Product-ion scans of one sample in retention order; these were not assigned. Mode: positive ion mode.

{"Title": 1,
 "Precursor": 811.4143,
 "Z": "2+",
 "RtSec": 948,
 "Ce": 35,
 "peak_mz": [736.9880,680.1006,736.3684,788.6193,1164.5760,1165.5438,722.6334,666.0333,680.9539,793.3782,787.8608,1065.4686,1222.5928,1066.5627,1221.5438,728.2014,802.1320,723.5892,1166.5737,994.5029,308.3269,737.9774],
 "rel_int": [1.000,0.602,0.581,0.198,0.191,0.185,0.167,0.155,0.139,0.118,0.096,0.096,0.078,0.066,0.065,0.063,0.057,0.052,0.051,0.042,0.042,0.040]}

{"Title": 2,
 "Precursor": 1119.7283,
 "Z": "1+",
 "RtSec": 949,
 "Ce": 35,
 "peak_mz": [1091.6055,910.6501,962.8302,987.3601,655.2180,510.0655,1047.9333,1109.6865,956.7201],
 "rel_int": [1.000,0.712,0.684,0.525,0.499,0.456,0.401,0.313,0.290]}

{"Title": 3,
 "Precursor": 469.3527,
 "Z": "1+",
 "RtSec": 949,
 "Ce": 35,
 "peak_mz": [451.0803,418.1545,394.2570,308.2957,178.7807,378.0488,363.9145,438.3275,423.8450,402.7693,455.8499,425.2132,458.8123,322.9638,402.1116,460.3257,388.3067,452.0417,318.3342,426.1881,162.0365,241.2014],
 "rel_int": [1.000,0.674,0.528,0.325,0.234,0.226,0.210,0.171,0.131,0.130,0.128,0.119,0.119,0.100,0.096,0.093,0.046,0.039,0.035,0.031,0.031,0.031]}

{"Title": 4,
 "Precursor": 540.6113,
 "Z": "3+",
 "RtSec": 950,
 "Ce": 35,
 "peak_mz": [379.1348,736.4788,518.7394,522.8111,162.1685,509.7206,808.4219,235.2379,491.3419,253.3993,482.9274,531.7227],
 "rel_int": [1.000,0.127,0.107,0.054,0.045,0.042,0.036,0.034,0.030,0.026,0.020,0.020]}

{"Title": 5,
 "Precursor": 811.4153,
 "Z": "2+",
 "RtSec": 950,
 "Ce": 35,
 "peak_mz": [736.6319,680.5203,737.4533,788.1448,679.8416,723.0681,1164.5636,1165.5786,666.0970,793.1762,722.3657,1065.5347,1222.4733,793.9763,1221.5671,789.1753,727.7991,802.0184,1066.5085,666.9243,1166.5621,994.3880],
 "rel_int": [1.000,0.310,0.221,0.192,0.178,0.149,0.142,0.117,0.113,0.062,0.057,0.057,0.056,0.052,0.049,0.048,0.048,0.047,0.042,0.035,0.033,0.027]}

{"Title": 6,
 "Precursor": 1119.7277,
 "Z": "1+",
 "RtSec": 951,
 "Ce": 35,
 "peak_mz": [908.8871,1101.2603,877.6471],
 "rel_int": [1.000,0.839,0.197]}

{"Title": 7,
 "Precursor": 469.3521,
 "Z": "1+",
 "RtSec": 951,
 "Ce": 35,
 "peak_mz": [410.7607,439.0249,442.3549,460.2344,273.7490,450.7086,452.1022,441.3914,351.1372,371.1472,290.7384,307.1508,321.8322,396.9372,389.4566,336.8226,423.9202,437.8409,308.1376,429.4059,380.9884,423.1451],
 "rel_int": [1.000,0.661,0.567,0.524,0.467,0.418,0.385,0.355,0.323,0.289,0.271,0.223,0.187,0.183,0.172,0.158,0.151,0.120,0.110,0.107,0.101,0.095]}

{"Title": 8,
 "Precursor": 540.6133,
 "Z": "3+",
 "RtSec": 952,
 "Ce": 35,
 "peak_mz": [379.2143,736.3423,235.2506,253.1989,491.3806,674.7005,508.5093,489.3581,368.2811,812.5168,525.8370,520.1452,269.0334,312.1845,225.8299,495.2172,419.0418,183.9410,515.0129,523.2590],
 "rel_int": [1.000,0.610,0.267,0.263,0.206,0.098,0.098,0.091,0.075,0.058,0.057,0.057,0.053,0.045,0.040,0.038,0.037,0.030,0.023,0.021]}

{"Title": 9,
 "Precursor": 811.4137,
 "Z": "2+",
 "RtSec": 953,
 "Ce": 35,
 "peak_mz": [736.6170,680.1296,737.4297,788.1422,1165.5497,666.1933,1164.4874,723.0926,801.7036,681.0750,793.3295,1222.5715,722.3983,789.0089,1066.4307,1065.4166,1221.5461,727.7692,994.4787,794.1196,1166.6565,308.2017],
 "rel_int": [1.000,0.474,0.188,0.172,0.116,0.109,0.109,0.083,0.078,0.072,0.060,0.057,0.057,0.056,0.053,0.051,0.046,0.033,0.032,0.027,0.022,0.022]}

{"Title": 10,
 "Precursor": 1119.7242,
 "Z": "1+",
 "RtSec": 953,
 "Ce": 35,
 "peak_mz": [397.3831,538.5073,654.3844,1021.5736,649.8284,732.2818],
 "rel_int": [1.000,0.992,0.745,0.450,0.281,0.215]}

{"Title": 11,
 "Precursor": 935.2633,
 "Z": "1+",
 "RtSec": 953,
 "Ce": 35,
 "peak_mz": [772.9702,838.6114,610.9144,299.2120,898.7094,448.9329,720.3113,727.5533,329.0854],
 "rel_int": [1.000,0.522,0.360,0.243,0.104,0.090,0.079,0.068,0.062]}

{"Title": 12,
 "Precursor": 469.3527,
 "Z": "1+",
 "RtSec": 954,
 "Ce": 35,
 "peak_mz": [451.0261,417.7477,339.7524,300.0046,351.7686,423.2581,439.4420,419.8172,430.9030,307.3206,420.9088,196.2067,370.7908,385.1203,344.3640,452.3578,433.4999,425.3761,411.1798,347.1705,389.0187,379.1457],
 "rel_int": [1.000,0.634,0.543,0.440,0.357,0.337,0.337,0.332,0.327,0.319,0.230,0.180,0.171,0.152,0.138,0.138,0.131,0.128,0.114,0.109,0.076,0.072]}

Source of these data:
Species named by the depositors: Brassica oleracea var. capitata
Acquired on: LTQ-FT (Thermo Fisher Scientific)
Sample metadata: organism: Brassica oleracea var. capitata; tissue: leaf; cultivar: K7-705
Dataset: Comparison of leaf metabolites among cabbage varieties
